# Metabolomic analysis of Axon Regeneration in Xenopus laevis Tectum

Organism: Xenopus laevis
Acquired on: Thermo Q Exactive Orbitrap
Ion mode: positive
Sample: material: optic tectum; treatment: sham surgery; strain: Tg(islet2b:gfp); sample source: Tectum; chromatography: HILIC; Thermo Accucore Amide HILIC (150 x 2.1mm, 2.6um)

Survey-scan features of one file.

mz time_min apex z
612.366 2.04 1.1e5 -
556.440 2.04 1.1e5 -
498.398 2.04 1.1e5 -
698.533 2.04 1.0e5 -
484.382 2.04 1.0e5 -
752.513 2.04 1.0e5 -
160.133 2.04 9.9e4 -
802.638 2.04 9.7e4 -
437.234 2.04 9.5e4 -
526.357 2.04 9.3e4 -
116.032 2.04 9.2e4 -
700.418 2.04 8.9e4 -
773.594 2.04 8.8e4 -
416.284 2.04 8.7e4 -
474.268 2.04 8.6e4 -
614.481 2.04 8.2e4 -
484.167 2.04 8.1e4 -
558.346 2.04 8.1e4 -
566.548 2.04 7.4e4 -
449.347 2.04 6.8e4 -
197.094 2.04 6.6e4 -
79.990 2.05 1.6e5 -
436.262 2.05 7.5e4 -
83.062 2.09 6.3e5 -
336.309 2.12 1.5e5 -
83.053 2.12 8.7e4 -
85.067 2.12 7.7e4 -
520.331 2.16 6.9e5 1
328.138 2.16 4.1e5 1
346.309 2.16 3.5e5 -
88.112 2.16 3.5e5 -
352.181 2.16 3.3e5 -
284.322 2.16 2.6e5 -
826.674 2.16 2.5e5 -
348.325 2.16 2.4e5 1
312.288 2.16 2.2e5 -
277.077 2.16 2.1e5 -
353.144 2.16 1.8e5 -
270.278 2.16 1.6e5 -
263.088 2.16 1.6e5 -
